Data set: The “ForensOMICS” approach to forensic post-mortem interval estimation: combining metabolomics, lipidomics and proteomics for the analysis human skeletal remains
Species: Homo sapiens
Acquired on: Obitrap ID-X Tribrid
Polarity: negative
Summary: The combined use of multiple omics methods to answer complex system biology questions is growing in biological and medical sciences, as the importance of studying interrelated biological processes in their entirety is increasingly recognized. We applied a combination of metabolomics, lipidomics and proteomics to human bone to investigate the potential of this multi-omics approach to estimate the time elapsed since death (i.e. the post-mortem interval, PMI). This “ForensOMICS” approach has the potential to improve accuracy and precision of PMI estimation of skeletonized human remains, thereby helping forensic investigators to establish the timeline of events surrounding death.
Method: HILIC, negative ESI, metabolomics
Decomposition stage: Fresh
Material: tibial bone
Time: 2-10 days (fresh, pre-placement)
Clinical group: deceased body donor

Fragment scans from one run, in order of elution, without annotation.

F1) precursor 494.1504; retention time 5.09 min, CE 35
strong (>30%): 138.0487 201.9095 239.2588 256.9090 265.2389 282.2320 358.0946 395.1382 421.9885 448.1466

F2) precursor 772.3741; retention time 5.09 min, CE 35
strong (>30%): 100.9329 158.9745 462.2839 594.3802 726.4781
medium (5-30%): 115.9200 217.2467 247.9428 282.0168 541.8768 560.7071 575.3044 664.1849 697.4575

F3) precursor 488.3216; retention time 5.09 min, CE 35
strong (>30%): 104.8908 118.9762 142.0109 148.8085 196.9367

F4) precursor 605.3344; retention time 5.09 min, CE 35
strong (>30%): 100.9330 115.9202 158.9746
medium (5-30%): 104.8554 179.9983 240.8761 315.3410 396.2993 503.4848 514.1204 589.5782

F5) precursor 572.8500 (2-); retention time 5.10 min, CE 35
strong (>30%): 147.3069 147.3171 147.3259 173.4007 173.4103 174.9550 526.3367 779.5974
medium (5-30%): 147.2889 147.3352 232.9134 459.6845 481.1829 575.7493

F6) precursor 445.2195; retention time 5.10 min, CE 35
strong (>30%): 112.9849
medium (5-30%): 68.9952 104.9534 142.9713 325.7698
weak (<5%): 83.0152 89.9955 136.9303 262.0690 270.2742 313.1170 374.3445 431.8668

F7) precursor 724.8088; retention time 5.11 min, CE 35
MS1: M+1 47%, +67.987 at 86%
strong (>30%): 93.0196 112.9857 135.8183 155.0054 179.1286 248.8996 316.8858 316.9489 536.2435 703.6940

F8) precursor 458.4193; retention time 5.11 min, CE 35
strong (>30%): 91.1268 100.9330 115.9200 158.9744 186.9282 241.1549 376.0811

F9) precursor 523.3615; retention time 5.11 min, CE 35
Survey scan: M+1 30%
strong (>30%): 112.9851 288.9402 321.2680 321.3943 443.3586 456.7836 491.9679

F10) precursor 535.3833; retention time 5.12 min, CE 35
strong (>30%): 89.0239 120.1634 320.7160 507.1000

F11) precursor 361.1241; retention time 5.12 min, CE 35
strong (>30%): 61.9879 173.4027
medium (5-30%): 71.6872 73.7201 78.5110 79.1771 83.8144 115.3597 158.7660 168.3474 172.1068 173.4121 288.8093 338.5049

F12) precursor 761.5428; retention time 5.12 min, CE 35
strong (>30%): 168.0418 488.5659 578.8043 701.5208
medium (5-30%): 124.9510 184.9129 207.1302 255.7175 298.8640 330.8176 388.2318 636.1374

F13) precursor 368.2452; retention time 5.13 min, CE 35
strong (>30%): 199.0447 224.0761 296.0974 324.0919
medium (5-30%): 62.9571 84.8999 183.0491 214.9023 229.0560 242.8984 262.2690

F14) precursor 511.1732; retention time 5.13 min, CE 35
strong (>30%): 102.9562 238.9307 333.0717 465.1683
medium (5-30%): 105.0055 111.0280 112.9849 168.1094 306.9168 315.0607 350.1382 380.7102 396.2482 396.8340

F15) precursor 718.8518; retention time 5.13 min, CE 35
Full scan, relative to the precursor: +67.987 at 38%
strong (>30%): 105.0074 141.0436 174.9562 217.1433 307.0018 310.8700 310.9301 378.8582 482.7520 541.7600 637.3618 664.9152

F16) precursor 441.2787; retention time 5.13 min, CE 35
strong (>30%): 105.0057 121.0830 133.0741 174.9550 200.8282 214.2641 283.0770 304.9133 357.8428 382.0761 411.0324 424.8851 429.2960

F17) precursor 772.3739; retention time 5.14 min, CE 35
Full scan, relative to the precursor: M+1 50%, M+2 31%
strong (>30%): 100.9329 115.9200 158.9748 241.2757 462.2855 493.8935 539.7334 586.9117 594.3811 607.2205 703.6918 726.4757
medium (5-30%): 104.8957 144.9015

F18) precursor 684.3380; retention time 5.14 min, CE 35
strong (>30%): 112.9849 151.8240 297.7790 300.2913 506.3202 525.1594 567.8333

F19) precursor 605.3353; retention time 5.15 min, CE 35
strong (>30%): 100.9329 115.9200 158.9746
medium (5-30%): 257.0508 273.2794 295.0291 351.6732 445.7634 551.1305

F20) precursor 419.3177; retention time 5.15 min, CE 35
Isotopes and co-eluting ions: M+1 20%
strong (>30%): 89.0239 148.9559 284.9303 357.2819

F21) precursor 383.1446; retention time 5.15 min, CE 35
strong (>30%): 80.0078 188.9235 199.7736 266.8672

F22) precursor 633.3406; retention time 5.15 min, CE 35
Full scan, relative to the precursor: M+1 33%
strong (>30%): 90.9373 101.8775 121.8762 234.0942 298.9166 336.2647 384.4004 442.3619 567.0407 581.4720

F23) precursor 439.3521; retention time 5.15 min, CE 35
strong (>30%): 70.9431 118.9348 166.9238 213.8375 285.8285 366.3543 398.8574

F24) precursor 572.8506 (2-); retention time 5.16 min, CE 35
strong (>30%): 173.4036
medium (5-30%): 164.9263 174.9552 259.7672 306.8609 309.0063 402.5125 526.3354 641.5890 719.0835 927.6191 944.7550 1018.9005 1020.9866

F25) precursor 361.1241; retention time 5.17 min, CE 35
strong (>30%): 61.9878
medium (5-30%): 73.0923 103.0458 104.9780 156.0418 211.2318 234.2034 235.9881 260.8315 274.7058 348.9565

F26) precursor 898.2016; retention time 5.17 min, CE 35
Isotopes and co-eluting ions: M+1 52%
strong (>30%): 104.9570 108.9531 182.0710 283.0798 387.3808 557.6393 639.9794 757.9711

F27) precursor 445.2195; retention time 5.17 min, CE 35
strong (>30%): 112.9849
medium (5-30%): 68.9952 247.0638
weak (<5%): 100.8595 129.0393 247.1580 339.9430 375.7603 378.3790

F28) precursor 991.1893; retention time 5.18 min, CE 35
strong (>30%): 100.9329 104.8704 104.8746 109.9210 465.7188 708.7398 913.9873

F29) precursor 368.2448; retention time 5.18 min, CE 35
strong (>30%): 199.0446 224.0760 296.0970 324.0914
medium (5-30%): 83.9196 188.1468 236.0400 278.0985

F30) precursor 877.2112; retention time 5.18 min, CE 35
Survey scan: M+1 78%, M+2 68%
strong (>30%): 91.0214 149.8671 165.0400 199.8469 201.9245 223.0266 224.0268 239.0568 290.9146 445.5212 542.2290 867.1195

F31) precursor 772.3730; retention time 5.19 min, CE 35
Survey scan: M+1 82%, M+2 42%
strong (>30%): 158.9747 204.0208 330.2212 462.2833 594.3780 683.6736 726.4772
medium (5-30%): 100.9331 153.9406 193.2010 235.9531 241.7312 272.2413 622.1004

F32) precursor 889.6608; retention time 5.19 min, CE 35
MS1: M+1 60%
strong (>30%): 370.2714 375.7004 535.4659 569.5825 582.6007 811.6320 829.6388
medium (5-30%): 100.9399 103.0198 104.8844

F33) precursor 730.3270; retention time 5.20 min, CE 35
strong (>30%): 158.9757 462.2881 552.3386 594.3866 684.4355
medium (5-30%): 89.9142 117.0797 184.8400 236.2043 258.1669 282.8291 515.3015 530.9516 541.3130

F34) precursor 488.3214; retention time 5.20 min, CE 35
strong (>30%): 147.3106 147.3290 173.4090
medium (5-30%): 83.5482 147.2828 147.2922 147.3012 147.3204 147.3385 158.4891 228.5666 233.4759 276.5918 366.3186

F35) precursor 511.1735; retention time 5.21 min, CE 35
strong (>30%): 102.9562 238.9308 328.8692 333.0715 465.1686
medium (5-30%): 112.9854 115.0848 121.0373 238.8710 287.7213 297.7968 306.9181 315.0611 360.0484

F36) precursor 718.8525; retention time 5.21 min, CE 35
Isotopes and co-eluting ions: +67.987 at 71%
strong (>30%): 104.9822 168.0466 174.9562 261.0847 378.8582 445.9443 486.0677 537.4205 565.9196 577.5349 687.8494

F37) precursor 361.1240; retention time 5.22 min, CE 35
strong (>30%): 61.9878
medium (5-30%): 70.0762 78.0222 80.8701 326.9630

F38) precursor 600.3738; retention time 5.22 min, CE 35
strong (>30%): 150.1390 182.9232 234.1109 261.0063 480.2955 508.3298 523.5435 554.3694 555.2646

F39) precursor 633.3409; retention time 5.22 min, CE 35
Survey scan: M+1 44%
strong (>30%): 108.1407 423.8818 425.7281 531.2095 560.9420

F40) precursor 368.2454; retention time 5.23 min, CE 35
strong (>30%): 224.0761 296.0963 324.0917
medium (5-30%): 85.9420 93.0914 104.9894 153.0235 199.0449 236.7312 246.2745 268.0655 360.3466

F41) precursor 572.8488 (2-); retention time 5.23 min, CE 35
strong (>30%): 173.4048
medium (5-30%): 159.0514 164.9264 174.9552 197.9951 208.0965 214.4407 282.7848 300.9001 326.5736 480.2915 526.3361 735.4796 963.7921

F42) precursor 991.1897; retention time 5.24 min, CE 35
strong (>30%): 104.8989 158.9751 281.1362 302.6758 557.9152 927.7835

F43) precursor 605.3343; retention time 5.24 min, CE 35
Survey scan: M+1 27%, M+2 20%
strong (>30%): 100.9330 115.9201 158.9746
medium (5-30%): 88.0266 105.9813 115.0822 275.9868 338.1637

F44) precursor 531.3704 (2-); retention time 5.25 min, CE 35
strong (>30%): 173.4083
medium (5-30%): 126.5880 134.7517 142.8039 163.5880 181.1545 185.3783 214.8654 283.9894 335.7752 431.8146 533.8516 651.4539 770.7064

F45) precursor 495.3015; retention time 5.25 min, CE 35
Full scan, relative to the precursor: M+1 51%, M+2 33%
strong (>30%): 459.3252
medium (5-30%): 104.9066 206.1795 362.7208 388.2369 390.7466 403.1554 495.3022

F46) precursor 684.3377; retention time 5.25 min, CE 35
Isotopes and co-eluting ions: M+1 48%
strong (>30%): 112.9847 231.9616 245.0541 506.3196 638.4163

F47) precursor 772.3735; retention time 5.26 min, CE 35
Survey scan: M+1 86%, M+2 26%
strong (>30%): 100.9329 158.9747 462.2840 552.4153 594.3800 726.4785
medium (5-30%): 109.9777 115.9198 116.0304 128.1254 133.0198 148.8745 198.9735 213.8933

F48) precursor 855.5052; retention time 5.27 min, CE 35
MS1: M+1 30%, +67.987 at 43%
strong (>30%): 112.9851 245.7429 251.0657 367.4164 375.7115 830.6224
medium (5-30%): 97.9229 106.8887 109.0081 112.9810 240.2646 249.8462

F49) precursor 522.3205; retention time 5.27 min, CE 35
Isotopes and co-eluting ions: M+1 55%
strong (>30%): 119.8960 230.2448 309.1270 352.1656 455.7016

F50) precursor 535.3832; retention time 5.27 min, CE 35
strong (>30%): 89.0238 253.9370 267.2774 353.2957 501.5605 515.5688
medium (5-30%): 100.9329 117.8459 278.0972 313.8068 351.8936 399.4913 452.1185

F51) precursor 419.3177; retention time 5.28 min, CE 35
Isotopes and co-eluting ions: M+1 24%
strong (>30%): 89.0238 357.2813 375.2710
medium (5-30%): 80.8852 83.8663 90.0481 102.0278 148.9559 216.9445 344.9925

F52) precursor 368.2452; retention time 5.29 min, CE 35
strong (>30%): 156.9973 224.0758 296.0966 324.0916
medium (5-30%): 89.8832 134.0016 139.1768 141.8438 282.2428

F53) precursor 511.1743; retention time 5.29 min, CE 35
strong (>30%): 102.9562 333.0717 465.1688
medium (5-30%): 112.9852 172.7874 183.9332 238.9309 286.7846 315.0607 329.2939 457.6874 469.8997

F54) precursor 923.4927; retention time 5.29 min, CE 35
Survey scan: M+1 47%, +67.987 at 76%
strong (>30%): 112.9850 212.1183
medium (5-30%): 108.9295 118.9488 147.0981 224.9966 287.2075 288.2213 472.7667 632.5448

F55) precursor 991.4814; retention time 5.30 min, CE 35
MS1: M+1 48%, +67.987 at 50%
strong (>30%): 112.9849 116.1103 119.1048 124.8598 182.9590 371.2132 403.8917 416.1332 443.3943 687.0052 730.8966 779.8528 807.7390 864.9591

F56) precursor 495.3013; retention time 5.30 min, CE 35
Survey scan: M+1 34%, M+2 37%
strong (>30%): 459.3252
medium (5-30%): 104.9474 145.0693 198.7980 225.9979 432.5119 435.2455 495.3016

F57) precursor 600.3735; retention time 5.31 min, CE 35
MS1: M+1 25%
strong (>30%): 191.1925 214.1009 222.1304 279.0664 330.1360 554.3655 565.0090

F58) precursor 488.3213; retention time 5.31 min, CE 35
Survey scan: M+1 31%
strong (>30%): 70.9278 84.0085 111.8929 121.9094 131.0166 266.1490 304.0096 477.1978

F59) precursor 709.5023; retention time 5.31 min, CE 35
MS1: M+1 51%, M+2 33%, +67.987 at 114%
strong (>30%): 659.5167
medium (5-30%): 97.0952 112.9858 119.0061 168.0435 225.1327 278.9246 294.6807 337.2695 393.8572 445.4193 534.5792

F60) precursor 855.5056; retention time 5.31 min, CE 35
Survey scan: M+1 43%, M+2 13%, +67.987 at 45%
strong (>30%): 112.9849 659.5096
medium (5-30%): 102.0353 104.9134 104.9176 163.9771 172.0316 180.9718 223.7461 310.3317 353.4231 487.5338 516.9386 528.2227

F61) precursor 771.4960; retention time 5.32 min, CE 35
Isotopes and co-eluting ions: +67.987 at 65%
strong (>30%): 90.9964 96.9595 96.9691 104.1051 108.0867 175.0419 197.0527 227.0398 228.8768 259.1497 268.7650 771.4961

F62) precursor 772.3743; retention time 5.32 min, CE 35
strong (>30%): 158.9746 462.2837 594.3815 726.4778
medium (5-30%): 100.9329 104.1028 115.9200 134.8626 149.1038 224.1497 273.9426

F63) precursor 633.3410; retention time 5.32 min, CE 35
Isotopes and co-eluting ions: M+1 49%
strong (>30%): 166.1152 209.2057 357.4226 623.9371

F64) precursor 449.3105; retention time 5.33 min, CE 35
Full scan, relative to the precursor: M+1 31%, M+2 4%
strong (>30%): 173.4074
medium (5-30%): 71.3872 75.8868 90.2479 132.5724

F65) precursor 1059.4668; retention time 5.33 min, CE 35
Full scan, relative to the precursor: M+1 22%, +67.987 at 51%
strong (>30%): 104.9268 112.9849 228.9474 274.6948 275.7184 283.1609 313.2497 321.7600 324.0594 502.1271 565.8059 699.7399 762.9301 839.4600

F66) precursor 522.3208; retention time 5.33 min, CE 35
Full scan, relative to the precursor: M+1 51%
strong (>30%): 147.3086 147.3185 173.4048
medium (5-30%): 75.7564 144.1279 147.2818 147.2899 147.2997 147.3278 147.3360 147.3444 178.2524 285.4127 440.4949

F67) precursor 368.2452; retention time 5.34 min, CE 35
strong (>30%): 224.0755 296.0976 324.0916
medium (5-30%): 156.9975 159.8143 199.0447 251.9985 266.0139

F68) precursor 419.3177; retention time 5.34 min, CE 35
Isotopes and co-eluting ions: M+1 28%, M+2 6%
strong (>30%): 89.0238 357.2817
medium (5-30%): 118.0399 148.9562 164.9460 172.0096 213.2297 219.0926 224.0414 405.7890

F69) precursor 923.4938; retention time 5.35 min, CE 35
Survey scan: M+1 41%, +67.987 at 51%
strong (>30%): 112.9848 192.8252 269.7112 280.3431 342.1229 369.6731 528.6212
medium (5-30%): 93.9992 94.0947 112.8632 119.1466 128.9982 201.7604 210.7757

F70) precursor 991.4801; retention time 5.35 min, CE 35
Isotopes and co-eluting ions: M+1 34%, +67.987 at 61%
strong (>30%): 100.0934 104.8532 112.9851 117.0446 146.0867 228.9865 266.1902 443.5099 495.4407 513.5792 513.6562 575.9662

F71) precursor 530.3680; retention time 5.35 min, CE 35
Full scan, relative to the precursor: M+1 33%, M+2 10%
strong (>30%): 92.9930 166.8862 195.0781 195.8997 358.9291 452.7787

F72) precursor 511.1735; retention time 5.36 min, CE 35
strong (>30%): 102.9562 315.0608 333.0717 465.1684
medium (5-30%): 112.9852 180.0925 203.1650 238.8698 238.9298 260.8808 301.8450 306.9180 309.8105 433.9774

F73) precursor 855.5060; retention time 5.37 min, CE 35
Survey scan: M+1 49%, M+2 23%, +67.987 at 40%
strong (>30%): 112.9849 214.0818 272.1935 308.3325 311.0173 659.5086
medium (5-30%): 108.0699 120.0164 152.1402 156.1174

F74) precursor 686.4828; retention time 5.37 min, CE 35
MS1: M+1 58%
strong (>30%): 240.2724 300.8174 354.8065 508.3255 590.4857 640.4212

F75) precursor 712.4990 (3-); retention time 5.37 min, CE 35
strong (>30%): 173.4061
medium (5-30%): 157.3862 190.7846 353.7031 357.5343 367.1668 611.9055 871.4106 1003.0605 1920.9261

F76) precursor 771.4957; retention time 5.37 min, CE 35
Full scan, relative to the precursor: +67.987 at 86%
strong (>30%): 96.9594 136.9009 165.0062 227.2548 709.5521

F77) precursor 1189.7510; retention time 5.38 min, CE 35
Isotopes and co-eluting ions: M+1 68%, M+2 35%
strong (>30%): 221.1533 913.5817 967.5891 1189.7513
medium (5-30%): 135.8576 146.0827 161.2023 167.9182 185.0369 236.2905 257.1530 290.0826 316.9536 1142.3563

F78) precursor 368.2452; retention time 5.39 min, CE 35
strong (>30%): 199.0442 224.0760 296.0966 324.0916
medium (5-30%): 112.9877 114.1041 119.1266 181.9709 183.0494 231.0029 251.9986 288.0537 288.8702 313.3724

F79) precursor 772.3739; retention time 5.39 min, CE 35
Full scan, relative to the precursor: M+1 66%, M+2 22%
strong (>30%): 100.9329 158.9746 462.2858 594.3823 644.5076 726.4774
medium (5-30%): 263.7095 291.3087 292.1546 315.1457 413.3589 514.8500 564.6746 651.8442

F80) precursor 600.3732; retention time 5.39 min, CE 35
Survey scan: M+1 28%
strong (>30%): 134.8943 137.1717 222.0355 352.3434 412.1657 447.7705 554.3669

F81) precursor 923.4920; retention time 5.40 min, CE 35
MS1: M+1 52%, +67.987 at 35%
strong (>30%): 98.0468 101.8624 112.9848 127.1312 170.1532 247.8795 366.2113 415.3229 681.2007 816.6152 829.0228

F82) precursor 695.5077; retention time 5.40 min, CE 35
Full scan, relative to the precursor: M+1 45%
strong (>30%): 95.0040 178.9754 281.2468 400.8490 441.5102 509.3882 529.3829

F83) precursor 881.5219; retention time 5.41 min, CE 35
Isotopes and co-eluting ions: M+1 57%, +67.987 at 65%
strong (>30%): 112.9848 157.1570 189.1858 200.0844 223.0451 272.1395 478.7041 610.7047 617.6041 698.0245 699.5995
medium (5-30%): 118.1113 153.8559 158.1157

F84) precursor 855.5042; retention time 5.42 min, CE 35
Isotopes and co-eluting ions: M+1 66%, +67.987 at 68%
strong (>30%): 108.9397 112.9849 114.0117 156.9967 279.8188 325.7007 325.7289 333.1995 497.5507

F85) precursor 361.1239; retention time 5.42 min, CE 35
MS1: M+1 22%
strong (>30%): 61.9879 147.3141 173.4059
medium (5-30%): 76.1031 87.7578 93.8342 131.6113 147.2863 147.2949 147.3048 147.3227 147.3322 232.1362 288.6144

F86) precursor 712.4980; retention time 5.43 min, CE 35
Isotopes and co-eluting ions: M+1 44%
strong (>30%): 253.7567 302.0558 367.2085 399.0992 453.4508 592.5345 666.7639

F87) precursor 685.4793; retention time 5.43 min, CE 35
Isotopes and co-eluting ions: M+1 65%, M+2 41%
strong (>30%): 102.1228 111.1523 112.9849 124.1192 162.7945 171.9409 487.8827 506.3212 507.3178 639.4122

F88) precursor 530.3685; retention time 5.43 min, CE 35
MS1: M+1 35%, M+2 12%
strong (>30%): 84.0086 91.9883 104.8562 174.9556 193.8341 280.6932 467.2647

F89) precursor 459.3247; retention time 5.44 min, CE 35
strong (>30%): 186.9283 186.9372 254.9154 459.3246
medium (5-30%): 92.1078 95.1273 105.1059 254.9286 320.1032 322.9030 364.9068 390.8383 397.9988 398.2906

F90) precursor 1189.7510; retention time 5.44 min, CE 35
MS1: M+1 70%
strong (>30%): 189.9611 195.0739 221.1532 261.9866 286.0803 333.3181 464.9826 541.0632 603.1705 684.9060 819.0829 914.5828 968.5928
medium (5-30%): 147.8604

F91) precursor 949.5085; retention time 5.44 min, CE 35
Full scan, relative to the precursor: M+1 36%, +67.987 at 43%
strong (>30%): 112.9849 162.1410 172.9398 242.7501 246.7808 334.7830 367.9634 557.0019 684.9727
medium (5-30%): 99.1041 120.0137
